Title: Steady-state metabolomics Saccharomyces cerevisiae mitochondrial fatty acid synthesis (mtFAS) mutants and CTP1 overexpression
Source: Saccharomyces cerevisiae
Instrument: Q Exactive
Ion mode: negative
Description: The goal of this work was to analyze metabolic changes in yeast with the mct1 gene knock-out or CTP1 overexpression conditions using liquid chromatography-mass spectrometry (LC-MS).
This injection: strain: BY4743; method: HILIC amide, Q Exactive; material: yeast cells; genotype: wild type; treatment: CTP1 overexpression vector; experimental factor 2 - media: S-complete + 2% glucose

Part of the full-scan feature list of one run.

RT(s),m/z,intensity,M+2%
479,275.104,5.8e6,-
479,208.062,4.5e6,-
479,278.103,3.5e6,-
479,171.041,3.3e6,-
479,182.071,3.3e6,-
479,115.921,3.1e6,-
480,383.122,2.1e7,3
480,326.124,1.6e7,-
480,212.093,9.6e6,-
480,249.981,9.3e6,-
480,267.146,9.1e6,-
480,119.050,7.5e6,-
480,93.035,6.0e6,-
480,417.060,3.6e6,56
481,106.041,6.0e6,-
482,111.020,2.2e7,-
482,180.073,5.5e6,-
483,185.093,3.0e6,-
483,180.060,4.2e6,-
483,196.062,1.3e7,-
485,187.072,5.6e6,-
485,197.022,3.8e6,-
485,111.020,1.7e7,-
485,287.052,6.8e6,-
486,101.025,9.8e6,-
486,144.067,5.0e6,-
486,355.136,6.0e6,-
487,113.025,6.9e6,-
488,106.041,1.3e7,-
489,180.073,5.6e6,-
489,130.041,3.7e6,-
490,117.075,2.0e7,-
490,144.067,4.6e6,-
490,312.054,1.8e7,-
490,392.065,1.4e7,-
490,399.099,9.5e6,-
490,116.074,7.3e6,-
490,278.981,6.2e6,-
490,190.054,1.7e7,-
490,173.057,4.0e6,-
491,135.030,1.4e7,-
491,607.270,3.1e6,-
491,106.041,2.9e6,-
492,296.135,2.1e7,-
492,171.041,1.7e7,-
492,334.114,6.8e6,-
492,245.093,3.1e6,-
492,305.081,3.1e6,-
492,244.130,3.0e6,-
492,75.009,2.9e6,-
492,130.082,8.2e6,-
492,365.135,7.9e6,-
492,233.078,7.2e6,-
492,429.199,4.8e6,-
492,130.081,3.8e6,-
493,193.035,8.5e6,-
493,290.124,3.5e6,-
493,115.004,3.0e6,-
493,121.030,2.9e6,-
494,638.199,1.1e7,-
494,289.069,8.1e6,-
494,131.095,6.9e6,-
494,480.189,5.5e6,-
494,641.207,4.0e6,-
494,71.016,3.5e6,-
494,642.206,4.6e6,14
494,152.108,4.0e6,-
494,237.088,3.6e6,-
494,226.109,1.9e7,-
494,212.093,9.0e6,-
494,435.198,6.6e6,-
494,603.244,5.3e6,-
494,294.145,5.0e6,-
494,256.119,4.1e6,-
494,284.161,3.9e6,-
494,173.101,3.5e6,-
494,233.122,3.3e6,-
495,106.041,6.4e6,-
495,124.008,3.6e6,-
495,189.088,2.9e6,-
495,110.098,5.6e6,-
495,131.085,5.4e6,-
495,115.077,5.0e6,-
495,83.014,4.4e6,-
495,113.036,3.8e6,-
496,195.051,6.2e6,-
496,188.093,5.5e6,-
496,274.129,2.0e7,-
496,181.071,1.0e7,-
496,117.929,6.1e6,-
496,96.082,4.0e6,-
496,179.063,4.1e6,-
497,71.016,6.9e6,-
497,234.135,6.4e6,-
497,235.072,4.7e6,-
497,180.073,5.2e6,-
497,343.123,3.0e6,-
497,222.077,1.2e7,-
497,132.030,8.3e6,-
497,298.129,7.2e6,-
497,274.104,4.6e6,-
497,312.092,4.3e6,-
498,250.075,9.8e6,-
498,244.065,7.3e6,-
498,102.028,5.6e6,-
498,232.065,1.3e7,-
498,131.095,7.6e6,-
498,292.086,7.4e6,-
498,275.088,4.3e6,-
498,656.156,3.9e6,-
498,135.045,2.8e6,-
498,157.026,2.8e6,-
499,193.035,2.0e7,-
499,129.020,1.2e7,-
499,195.051,9.6e6,-
499,175.025,7.4e6,-
499,159.030,6.4e6,-
499,103.004,6.0e6,-
499,115.004,5.5e6,-
499,163.025,5.0e6,-
499,165.041,5.0e6,-
499,94.981,4.7e6,-
499,145.014,4.5e6,-
499,191.020,4.5e6,-
499,98.025,4.3e6,-
499,127.004,3.6e6,-
499,147.030,3.1e6,-
499,157.014,3.1e6,-
499,126.020,2.9e6,-
499,130.084,7.5e6,-
499,196.062,4.1e6,-
499,179.063,3.5e6,-
499,128.036,2.1e7,-
499,311.100,1.3e7,-
499,260.077,8.9e6,-
499,262.039,5.8e6,-
500,254.134,4.3e6,-
500,174.097,3.4e6,-
500,147.045,3.1e6,-
500,326.124,1.3e7,-
500,144.030,6.8e6,-
500,96.960,8.9e6,-
500,111.020,3.0e6,-
501,283.105,8.9e6,-
501,393.188,6.4e6,-
501,143.046,6.3e6,-
501,127.052,4.3e6,-
501,335.146,4.1e6,-
501,361.133,8.4e6,-
501,381.130,8.3e6,-
501,278.103,3.7e6,-
502,177.041,1.8e7,-
502,159.030,1.1e7,-
502,117.020,9.1e6,-
502,175.025,8.9e6,-
502,237.061,6.1e6,-
502,98.025,4.2e6,-
503,72.993,1.1e7,-
503,211.001,8.7e6,-
503,83.014,7.3e6,-
503,130.083,7.2e6,-
503,230.115,5.8e6,-
503,105.020,5.7e6,-
503,103.004,5.6e6,-
503,163.025,5.3e6,-
503,145.014,4.6e6,-
503,191.020,4.0e6,-
503,193.035,2.1e7,-
503,195.051,1.9e7,-
503,165.041,6.5e6,-
503,115.004,5.0e6,-
503,147.030,4.1e6,-
503,223.046,3.2e6,-
503,133.014,3.0e6,-
503,127.004,2.9e6,-
504,83.014,8.8e6,-
504,289.140,4.5e6,-
504,135.045,2.9e6,-
504,289.104,1.1e7,-
504,322.114,8.4e6,-
504,269.114,6.6e6,-
505,232.083,6.9e6,-
505,335.092,5.7e6,-
505,193.035,1.6e7,-
505,135.030,5.7e6,-
505,105.020,5.5e6,-
505,163.025,3.9e6,-
505,384.037,3.2e6,-
505,179.035,9.0e6,-
505,120.039,4.0e6,-
505,207.089,3.1e6,-
505,130.082,3.0e6,-
506,217.030,1.9e7,-
506,131.046,8.4e6,-
506,255.099,3.1e6,-
506,236.093,1.2e7,-
506,175.073,1.2e7,-
506,275.104,4.2e6,-
506,415.183,4.5e6,-
506,384.052,4.1e6,-
506,193.035,1.7e7,-
506,195.051,1.6e7,-
506,101.027,8.3e6,-
506,83.014,7.2e6,-
506,163.040,7.1e6,-
506,175.025,6.7e6,-
506,157.062,6.5e6,-
506,261.073,5.9e6,-
506,165.041,5.7e6,-
506,163.025,5.3e6,-
506,103.004,4.6e6,-
506,131.095,3.1e6,-
506,127.004,2.9e6,-
507,165.019,1.1e7,-
507,320.099,9.0e6,-
507,96.960,6.3e6,-
507,121.030,4.3e6,-
507,260.088,3.8e6,-
507,173.082,3.2e6,-
507,90.028,8.2e6,-
508,324.109,6.0e6,-
508,294.098,1.9e7,-
508,83.014,8.5e6,-
508,222.077,7.9e6,-
508,282.098,7.6e6,-
508,178.051,3.7e6,-
508,486.999,2.8e6,-
509,203.083,1.3e7,-
509,264.088,8.2e6,-
509,276.088,3.6e6,-
509,175.025,1.1e7,-
509,165.041,1.0e7,-
509,105.020,8.5e6,-
509,103.004,6.8e6,-
509,145.014,6.4e6,-
509,141.020,5.1e6,-
509,133.014,4.2e6,-
510,180.073,1.0e7,-
510,277.112,3.0e6,-
510,292.167,3.3e6,-
511,295.123,3.8e6,-
511,295.101,3.4e6,-
511,366.109,1.6e7,-
511,149.046,1.4e7,-
511,276.109,2.0e7,-
511,115.040,5.6e6,-
511,191.056,3.3e6,-
512,199.038,1.2e7,-
512,368.108,8.4e6,-
512,145.062,3.2e6,-
512,142.051,2.9e6,-
512,72.993,1.2e7,-
512,175.025,1.0e7,-
512,165.041,9.3e6,-
512,105.020,8.3e6,-
512,135.030,7.5e6,-
512,103.004,7.2e6,-
512,145.014,6.9e6,-
512,424.031,6.6e6,-
512,115.004,6.3e6,-
512,163.025,6.2e6,-
512,379.172,5.5e6,-
512,111.009,5.4e6,-
512,191.020,4.9e6,-
512,249.061,3.9e6,-
512,237.062,3.2e6,-
512,157.015,3.1e6,-
512,133.015,3.0e6,-
512,150.040,3.0e6,-
512,357.104,3.5e6,-
512,353.072,3.1e6,-
513,106.041,7.3e6,-
513,355.088,4.4e6,-
513,223.046,4.0e6,-
514,83.014,9.6e6,-
514,130.092,2.2e7,-
514,177.041,1.7e7,-
514,175.025,1.5e7,-
514,99.009,1.4e7,-
514,159.030,1.3e7,-
514,105.020,8.2e6,-
514,103.004,8.1e6,-
514,115.004,7.9e6,-
514,117.020,7.9e6,-
514,141.020,7.8e6,-
514,127.004,7.3e6,-
514,145.014,6.7e6,-
514,147.030,6.0e6,-
514,135.030,5.4e6,-
514,191.020,5.3e6,-
514,163.025,5.2e6,-
514,111.009,5.0e6,-
514,237.062,5.0e6,-
514,157.014,4.9e6,-
514,173.009,4.5e6,-
514,207.051,4.0e6,-
514,253.056,3.6e6,-
514,161.009,3.2e6,-
514,126.020,3.0e6,-
514,235.046,2.9e6,-
514,110.025,2.9e6,-
515,245.043,6.9e6,-
515,202.083,5.0e6,-
515,401.075,9.9e6,-
516,119.039,3.3e6,-
517,193.035,2.0e7,-
517,129.020,1.6e7,-
517,181.070,1.1e7,-
517,75.009,1.0e7,-
517,83.014,1.0e7,-
517,114.028,9.8e6,-
517,175.025,8.4e6,-
517,105.020,6.8e6,-
517,165.041,6.6e6,-
517,117.020,6.5e6,-
517,135.030,6.2e6,-
517,103.004,6.0e6,-
517,131.046,5.2e6,-
517,111.009,4.6e6,-
517,163.025,4.4e6,-
517,98.025,4.3e6,-
517,133.015,2.9e6,-
518,96.960,1.3e7,-
519,156.067,1.8e7,-
519,130.091,1.8e7,-
519,303.120,1.2e7,-
519,290.088,1.1e7,-
519,424.146,8.6e6,-
519,161.057,7.1e6,-
519,359.119,5.1e6,-
519,273.109,5.0e6,-
519,270.146,4.9e6,-
519,289.104,4.7e6,-
519,227.104,4.1e6,-
520,83.014,8.6e6,-
520,139.004,3.2e6,-
520,130.091,1.9e7,-
520,179.062,5.1e6,-
520,116.068,4.7e6,-
520,119.039,2.8e6,-
521,125.025,1.5e7,-
521,83.014,1.2e7,-
521,97.030,8.3e6,-
521,116.068,4.1e6,-
521,99.046,3.1e6,-
521,131.091,1.4e7,-
521,181.070,7.5e6,-
521,127.004,3.2e6,-
522,252.088,2.1e7,-
522,342.119,1.9e7,-
522,220.065,1.5e7,-
522,254.067,1.3e7,-
522,294.098,4.6e6,-
522,241.012,4.5e6,-
522,269.088,3.6e6,-
522,226.109,3.4e6,-
522,259.130,5.2e6,-
522,182.970,4.2e6,-
522,117.929,3.7e6,-
522,124.041,3.4e6,-
522,166.996,3.6e6,-
522,86.033,3.4e6,-
523,401.076,5.6e6,-
523,230.103,1.9e7,-
523,73.029,1.3e7,-
523,203.083,8.5e6,-
523,212.093,7.4e6,-
523,240.051,6.2e6,-
523,270.146,5.9e6,-
523,255.054,4.0e6,-
523,262.075,4.0e6,-
524,119.039,2.9e6,-
524,83.014,8.0e6,-
524,424.031,5.8e6,-
524,158.082,1.9e7,-
524,200.093,1.9e7,-
524,218.103,1.3e7,-
524,175.025,6.5e6,-
524,511.099,3.2e6,-
525,193.035,1.8e7,-
525,105.020,6.4e6,-
525,135.030,4.5e6,-
525,163.025,4.5e6,-
525,191.020,3.2e6,-
525,355.088,4.4e6,-
525,237.062,3.7e6,-
525,207.051,3.5e6,-
525,223.046,3.2e6,-
525,357.104,3.2e6,-
526,260.114,8.0e6,-
526,189.088,5.4e6,-
526,188.100,4.7e6,-
526,130.051,3.1e6,-
526,232.094,1.3e7,-
526,368.108,7.5e6,-
526,179.063,3.3e6,-
526,159.078,2.9e6,-
527,83.014,6.9e6,-
527,366.109,1.4e7,-
527,279.128,1.1e7,-
